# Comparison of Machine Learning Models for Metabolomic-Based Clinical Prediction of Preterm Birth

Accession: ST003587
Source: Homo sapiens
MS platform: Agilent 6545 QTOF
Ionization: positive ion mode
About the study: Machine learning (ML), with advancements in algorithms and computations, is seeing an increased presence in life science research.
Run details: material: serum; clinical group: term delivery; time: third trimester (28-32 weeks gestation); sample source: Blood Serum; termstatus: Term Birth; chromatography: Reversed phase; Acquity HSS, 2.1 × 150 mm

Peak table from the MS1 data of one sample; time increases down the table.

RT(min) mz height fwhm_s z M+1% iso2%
8.93 256.084 5.6e2 4 - - -
8.93 254.082 5.4e2 3 - - -
8.94 299.080 2.8e3 5 1 12 -
8.94 345.202 2.5e3 6 1 21 -
8.94 285.146 2.4e3 4 - - -
8.94 336.178 2.4e3 4 - - -
8.94 238.111 2.2e3 4 - - -
8.94 271.086 2.0e3 4 - - -
8.94 197.084 1.5e3 4 - - -
8.94 289.137 1.5e3 3 - - -
8.94 363.177 1.3e3 12 - - -
8.94 353.094 9.5e2 2 - - -
8.94 437.114 6.1e2 2 - - -
8.94 339.177 5.7e2 5 - - -
8.94 177.007 5.5e2 98 - - -
8.94 125.986 3.4e3 131 - - -
8.94 607.401 3.3e3 11 1 27 -
8.94 353.132 2.3e3 3 1 22 -
8.94 90.976 2.0e3 3 - - -
8.94 107.966 1.5e3 5 - - -
8.94 244.128 1.4e3 4 - - -
8.94 203.102 1.2e3 4 - - -
8.94 569.328 1.0e3 3 - - -
8.94 243.940 9.8e2 2 - - -
8.94 243.090 9.5e2 3 - - -
8.94 396.241 8.9e2 3 - - -
8.94 365.191 8.4e2 5 - - -
8.94 288.921 8.4e2 2 - - -
8.94 220.934 7.6e2 2 - - -
8.94 421.119 6.5e2 2 - - -
8.94 333.058 6.5e2 2 - - -
8.94 375.213 6.5e2 7 - - -
8.94 273.082 5.7e2 5 - - -
8.94 265.072 5.7e2 3 - - -
8.94 355.213 5.6e2 3 - - -
8.94 402.238 5.4e2 7 - - -
8.94 347.217 5.4e2 7 - - -
8.94 314.304 5.3e2 5 - - -
8.95 278.208 1.8e3 7 - - -
8.95 297.110 1.8e3 4 1 22 45
8.95 284.116 9.0e2 4 - - -
8.95 273.143 8.7e2 4 - - -
8.95 343.187 8.4e2 7 - - -
8.95 333.164 5.3e2 5 - - -
8.95 245.112 5.2e2 3 - - -
8.95 447.195 1.1e3 3 - - -
8.95 306.206 5.9e2 3 - - -
8.96 327.192 1.9e3 7 1 23 -
8.96 380.254 1.4e3 6 - - -
8.96 357.202 1.4e3 4 1 26 -
8.96 497.270 2.6e3 5 1 26 -
8.96 319.150 1.8e3 3 1 22 -
8.96 645.323 1.7e3 3 1 29 -
8.96 341.132 1.0e3 3 - - -
8.96 353.192 1.0e3 5 - - -
8.96 623.340 9.9e2 4 1 34 -
8.97 235.166 3.7e3 5 1 14 -
8.98 191.179 1.9e3 4 - - -
8.98 465.244 7.3e2 3 - - -
8.98 135.117 7.0e2 5 - - -
8.98 144.585 5.9e2 4 - - -
8.98 249.182 7.3e2 7 - - -
8.98 183.081 5.2e2 3 - - -
8.98 153.127 5.2e2 8 - - -
9.00 234.148 3.4e3 4 - - -
9.00 851.396 2.8e3 3 1 49 -
9.00 119.086 1.1e3 4 - - -
9.00 227.082 9.3e2 4 - - -
9.00 498.307 8.7e2 14 - - -
9.01 188.143 6.2e2 3 - - -
9.01 285.203 1.0e3 4 - - -
9.01 295.188 8.1e2 6 - - -
9.01 520.320 7.7e2 12 - - -
9.02 490.289 1.9e3 4 1 24 -
9.03 253.631 1.5e3 5 2 21 -
9.03 393.222 2.5e3 6 1 15 -
9.03 805.411 1.4e3 3 1 47 -
9.03 311.160 1.0e3 6 - - -
9.03 323.159 6.0e2 3 - - -
9.04 379.171 2.8e3 5 1 19 -
9.04 369.225 1.8e3 4 1 20 -
9.04 569.328 9.1e2 3 - - -
9.04 224.604 6.1e2 4 - - -
9.05 310.234 7.5e2 3 - - -
9.05 321.166 1.2e3 5 - - -
9.06 239.162 1.9e3 3 - - -
9.06 247.166 1.1e3 6 - - -
9.06 287.160 6.4e2 13 - - -
9.06 476.796 6.1e2 12 - - -
9.06 176.143 2.6e3 4 - - -
9.06 359.218 2.3e3 5 1 21 -
9.06 542.331 5.3e2 14 - - -
9.07 224.143 8.9e2 3 - - -
9.07 212.200 5.6e2 4 - - -
9.07 335.218 5.8e2 15 - - -
9.07 290.208 5.2e2 4 - - -
9.08 476.294 1.5e3 11 - - -
9.08 121.088 6.4e2 5 - - -
9.08 498.809 5.2e2 14 - - -
9.09 122.096 1.2e3 6 - - -
9.09 157.083 9.8e2 105 - - -
9.09 198.185 9.4e2 4 - - -
9.10 190.159 2.3e3 6 - - -
9.10 220.167 5.2e2 4 - - -
9.10 241.119 8.1e2 3 - - -
9.10 269.171 5.3e2 3 - - -
9.10 281.150 5.3e2 4 - - -
9.11 219.136 8.9e2 6 - - -
9.11 514.393 5.4e2 10 - - -
9.12 454.281 1.8e3 12 2 43 -
9.12 353.193 5.6e2 2 - - -
9.12 142.976 1.2e3 129 - - -
9.12 307.223 1.2e3 7 - - -
9.12 274.179 1.2e3 3 1 30 -
9.12 329.171 8.6e2 4 - - -
9.12 373.197 7.1e2 5 - - -
9.12 292.190 5.4e2 7 - - -
9.14 344.315 1.4e3 4 1 24 -
9.15 497.271 5.4e2 4 - - -
9.15 473.145 5.3e2 11 - - -
9.15 255.156 6.1e2 6 - - -
9.16 278.639 8.8e2 4 - - -
9.16 275.161 8.1e2 10 - - -
9.17 518.322 3.1e3 4 - - -
9.17 303.192 2.0e3 4 1 22 -
9.17 540.305 9.3e2 4 1 31 -
9.17 337.197 5.6e2 5 - - -
9.17 335.161 3.5e3 4 1 20 -
9.17 423.234 2.1e3 4 1 20 -
9.17 432.268 1.9e3 13 2 46 -
9.17 425.213 1.4e3 4 1 23 -
9.18 261.145 7.1e2 4 - - -
9.19 425.249 6.5e2 3 - - -
9.20 476.325 1.1e3 8 - - -
9.20 361.161 8.0e2 6 - - -
9.20 495.189 1.8e3 4 1 20 -
9.20 429.790 5.5e2 12 - - -
9.21 542.323 3.2e3 4 1 26 -
9.21 332.278 9.2e2 4 - - -
9.21 512.216 9.0e2 3 - - -
9.21 564.304 8.7e2 4 1 33 -
9.21 324.141 8.5e2 3 - - -
9.21 540.247 7.6e2 3 - - -
9.21 235.166 3.4e3 6 - - -
9.21 365.171 1.3e3 4 1 26 41
9.21 290.638 1.0e3 4 - - -
9.21 385.197 8.5e2 5 - - -
9.21 341.171 7.8e2 11 - - -
9.22 242.117 1.6e3 3 2 28 -
9.22 191.179 1.3e3 4 - - -
9.22 445.278 1.8e3 4 1 22 -
9.22 410.757 9.2e2 13 2 36 -
9.22 427.268 7.6e2 3 - - -
9.22 319.187 6.9e2 5 - - -
9.23 293.208 2.9e3 4 1 16 -
9.23 135.117 5.6e2 8 - - -
9.24 249.145 8.5e2 5 - - -
9.24 593.367 5.9e2 12 2 54 -
9.25 251.161 6.3e2 6 - - -
9.25 289.236 5.2e2 5 - - -
9.26 410.255 2.1e3 13 - - -
9.26 397.254 1.7e3 3 - - -
9.26 145.122 6.0e2 3 - - -
9.26 445.198 5.4e2 15 - - -
9.27 439.229 2.9e3 3 1 18 -
9.27 278.175 6.1e2 4 - - -
9.27 195.101 5.6e2 4 - - -
9.27 797.521 6.3e2 11 - - -
9.28 186.185 3.0e3 4 1 16 -
9.28 227.200 1.5e3 4 - - -
9.28 310.200 2.7e3 3 - - -
9.28 265.178 8.8e2 4 - - -
9.28 317.167 7.5e2 4 - - -
9.29 402.356 1.6e3 3 1 26 -
9.29 571.354 6.8e2 14 - - -
9.30 295.189 1.5e3 4 1 23 -
9.30 305.208 1.2e3 5 - - -
9.30 351.156 6.2e2 4 - - -
9.30 185.154 5.6e2 5 - - -
9.30 358.258 1.0e3 4 - - -
9.30 388.744 8.5e2 10 - - -
9.30 331.223 6.8e2 6 - - -
9.30 148.580 6.4e2 4 - - -
9.31 325.197 3.2e3 4 - - -
9.31 753.495 1.3e3 11 1 35 -
9.31 379.171 1.1e3 7 - - -
9.31 111.117 7.0e2 3 - - -
9.31 313.200 6.8e2 3 - - -
9.31 279.098 2.1e3 3 1 18 -
9.31 199.169 9.7e2 3 - - -
9.31 330.225 6.4e2 4 - - -
9.32 571.855 5.2e2 9 - - -
9.32 239.162 7.2e2 4 - - -
9.33 388.242 2.0e3 12 - - -
9.35 431.296 3.8e3 6 1 21 -
9.35 527.328 1.3e3 13 - - -
9.35 315.192 8.9e2 6 - - -
9.36 266.638 1.5e3 6 2 38 -
9.36 710.472 8.8e2 12 - - -
9.36 261.182 7.7e2 5 - - -
9.36 387.270 6.9e2 4 - - -
9.37 326.195 2.4e3 3 - - -
9.37 516.304 1.8e3 5 1 25 -
9.37 549.341 9.7e2 14 2 52 -
9.37 317.208 8.6e2 6 - - -
9.37 354.227 1.8e3 4 1 26 -
9.37 365.171 1.3e3 4 - - -
9.38 709.469 2.5e3 11 - - -
9.38 415.210 7.7e2 5 - - -
9.39 511.286 7.4e2 4 - - -
9.39 221.150 6.5e2 5 - - -
9.40 353.228 8.0e2 4 - - -
9.40 366.229 7.0e2 12 2 53 -
9.41 329.207 2.2e3 10 - - -
9.42 439.229 1.7e3 3 1 22 -
9.43 349.197 3.5e3 4 1 16 -
9.43 298.200 6.5e2 5 - - -
9.43 291.156 1.9e3 4 1 17 -
9.43 186.185 1.0e3 4 - - -
9.43 527.830 7.4e2 12 - - -
9.43 276.194 5.8e2 4 - - -
9.44 309.204 5.1e2 8 - - -
9.44 665.443 3.7e3 11 - - -
9.45 281.173 7.3e2 7 - - -
9.45 502.837 5.3e2 14 - - -
9.46 304.159 2.1e3 6 1 20 -
9.46 485.145 1.9e3 3 1 20 -
9.46 505.315 1.9e3 13 2 46 -
9.46 393.187 1.5e3 4 1 21 -
9.47 305.208 1.1e3 17 - - -
9.47 367.207 1.1e3 4 - - -
9.47 259.130 8.0e2 3 - - -
9.47 237.146 6.1e2 7 - - -
9.47 666.446 1.1e3 11 - - -
9.47 478.291 7.4e2 4 - - -
9.47 326.232 6.5e2 6 - - -
9.49 337.104 2.4e3 4 1 17 -
9.49 325.176 8.6e2 28 - - -
9.50 483.804 1.4e3 12 - - -
9.51 387.270 7.1e2 8 - - -
9.51 249.182 1.9e3 6 - - -
9.51 307.165 5.1e2 5 - - -
9.52 317.172 2.4e3 4 1 18 -
9.52 346.133 1.3e3 4 - - -
9.52 268.166 5.1e2 3 - - -
9.52 368.114 1.4e3 4 1 19 60
9.52 311.197 8.9e2 4 - - -
9.52 239.127 8.9e2 4 - - -
9.52 319.224 8.9e2 11 - - -
9.52 343.223 7.0e2 6 - - -
9.53 279.156 3.0e3 5 - - -
9.53 233.151 1.0e3 5 - - -
9.53 348.130 8.7e2 4 - - -
9.53 288.632 6.5e2 5 2 58 -
9.54 305.171 5.8e2 6 - - -
9.54 483.302 2.3e3 13 - - -
9.54 480.824 7.0e2 12 2 54 -
9.55 259.166 7.7e2 19 - - -
9.56 283.187 1.1e3 7 - - -
9.57 504.304 8.2e2 6 - - -
9.57 236.640 7.2e2 4 - - -
9.57 209.153 6.1e2 4 - - -
9.57 357.278 2.6e3 4 1 24 -
9.57 482.322 2.1e3 5 - - -
9.57 200.201 9.7e2 5 - - -
9.57 397.182 8.5e2 4 - - -
9.58 545.341 9.8e2 4 - - -
9.58 438.205 9.2e2 6 - - -
9.58 260.638 7.3e2 5 - - -
9.59 566.319 1.3e3 5 - - -
9.59 622.389 6.7e2 10 2 64 -
9.59 292.148 5.2e2 2 - - -
9.60 544.338 3.6e3 4 - - -
9.60 461.289 3.1e3 11 2 44 -
9.60 458.811 7.5e2 12 - - -
9.60 347.160 1.2e3 4 - - -
9.60 291.646 9.6e2 4 - - -
9.62 347.181 1.4e3 5 - - -
9.62 245.153 1.1e3 4 - - -
9.62 168.578 7.5e2 3 - - -
9.62 333.166 6.8e2 7 - - -
9.62 325.197 6.0e2 5 - - -
9.63 285.101 9.4e2 4 - - -
9.63 267.135 6.5e2 4 - - -
9.63 313.096 1.5e3 5 1 19 -
9.63 481.276 1.4e3 3 1 30 -
9.63 547.283 1.0e3 2 - - -
9.63 252.126 8.5e2 3 - - -
9.63 307.223 5.9e2 13 - - -
9.63 357.202 5.5e2 6 - - -
9.63 485.309 5.3e2 5 - - -
9.63 317.208 5.2e2 10 - - -
9.63 217.117 5.2e2 2 - - -
9.64 311.126 1.3e3 3 - - -
9.64 439.235 1.1e3 3 - - -
9.64 600.375 8.1e2 12 2 67 -
9.64 211.100 6.6e2 4 - - -
9.64 475.225 5.7e2 2 - - -
9.64 90.976 5.5e2 5 - - -
9.64 500.273 1.9e3 3 1 23 -
9.64 367.208 8.4e2 3 - - -
9.64 361.233 6.4e2 4 - - -
9.64 250.179 5.9e2 13 - - -
9.64 548.276 5.5e2 3 - - -
9.65 335.217 1.1e3 3 1 25 -
9.65 258.623 1.4e3 4 - - -
9.65 259.129 8.4e2 3 - - -
9.67 270.623 9.7e2 2 - - -
9.67 436.798 7.2e2 14 2 53 -
9.67 373.233 5.9e2 3 - - -
9.68 439.276 3.4e3 10 2 36 -
9.68 271.135 6.7e2 5 - - -
9.68 524.273 9.8e2 4 - - -
9.68 271.167 8.8e2 3 - - -
9.69 411.198 2.1e3 3 1 19 -
9.69 294.205 3.2e3 3 1 17 -
9.70 140.068 2.1e3 7 - - -
9.70 578.363 1.1e3 15 2 62 -
9.70 325.670 6.6e2 7 - - -
9.70 651.426 5.4e2 4 - - -
9.71 590.320 3.5e3 3 1 28 -
9.71 627.297 3.4e3 4 - - -
9.71 287.129 1.6e3 6 - - -
9.71 853.529 8.3e2 3 1 49 -
9.71 303.646 6.5e2 5 - - -
9.71 642.245 6.3e2 5 - - -
9.72 568.337 3.9e3 4 1 26 -
9.72 288.632 3.4e3 6 2 38 -
9.72 604.290 1.7e3 6 1 29 -
9.72 289.631 1.4e3 5 1 26 -
9.72 621.280 8.9e2 7 1 38 -
9.72 549.298 7.6e2 4 2 44 -
9.72 610.307 3.4e3 4 1 26 -
9.72 801.985 1.8e3 3 2 89 -
9.72 550.301 8.1e2 4 2 48 -
9.72 798.977 7.2e2 3 2 103 -
9.72 546.793 7.1e2 4 2 105 -
9.72 855.562 6.7e2 11 - - -
9.73 548.297 1.0e3 4 2 63 -
9.73 607.400 9.8e2 4 1 35 -
9.73 558.292 9.1e2 4 - - -
9.73 628.298 8.2e2 5 - - -
9.73 619.255 6.7e2 6 1 38 -
9.73 271.657 6.4e2 5 - - -
9.73 559.295 5.8e2 4 - - -
9.73 287.632 1.6e3 5 2 28 -
9.73 281.643 5.8e2 5 - - -
9.74 813.985 7.5e2 3 2 86 -
9.74 305.135 5.4e2 3 - - -
9.74 563.374 1.8e3 4 1 35 -
9.74 972.576 6.4e2 3 1 62 -
9.75 551.311 1.7e3 4 2 54 -
9.75 811.537 1.2e3 10 1 43 -
9.75 519.349 2.7e3 4 - - -
9.75 514.393 5.7e2 3 - - -
9.76 300.633 6.7e2 5 - - -
9.77 470.367 8.1e2 3 - - -
9.77 426.341 7.6e2 4 - - -
9.78 389.229 2.7e3 5 1 22 -
9.78 379.171 1.7e3 4 1 25 -
9.78 556.851 9.2e2 12 - - -
9.78 417.262 3.3e3 12 2 32 -
9.78 341.207 6.0e2 10 - - -
9.79 219.195 2.4e3 4 1 15 -
9.79 236.221 1.3e3 3 - - -
9.79 264.253 7.4e2 3 - - -
9.80 414.785 6.2e2 8 - - -
9.80 411.270 2.3e3 3 1 20 -
9.80 556.349 1.4e3 13 1 24 -
9.80 325.176 5.8e2 6 - - -
9.81 363.177 1.2e3 5 - - -
9.81 495.255 7.6e2 4 - - -
9.81 314.341 6.4e2 8 - - -
9.81 534.366 1.1e3 9 - - -
9.81 454.290 1.0e3 4 - - -
9.81 149.024 8.9e2 5 - - -
9.83 249.182 1.4e3 17 - - -
9.83 347.161 1.1e3 5 - - -
9.83 768.514 6.9e2 10 - - -
9.83 307.188 9.6e2 4 - - -
9.83 223.104 9.1e2 4 - - -
9.83 531.858 6.9e2 13 - - -
9.84 534.336 2.0e3 11 2 63 -
9.84 347.181 1.9e3 10 1 19 -
9.84 437.192 9.4e2 9 1 39 -
9.84 179.588 8.7e2 4 - - -
9.84 415.169 5.3e2 5 - - -
9.84 202.591 2.1e3 4 2 23 -
9.84 767.511 1.9e3 11 - - -
9.84 411.197 1.0e3 4 - - -
9.85 372.346 3.4e3 5 1 20 -
9.85 391.163 1.4e3 3 - - -
9.85 277.140 5.8e2 4 - - -
9.86 379.208 2.5e3 4 1 20 -
9.86 91.007 9.8e2 224 - - -
9.86 295.165 7.9e2 4 - - -
9.86 107.966 6.9e2 19 - - -
9.86 395.250 2.6e3 11 1 14 -
9.86 311.197 2.0e3 4 1 20 -
9.87 279.156 5.8e2 13 - - -
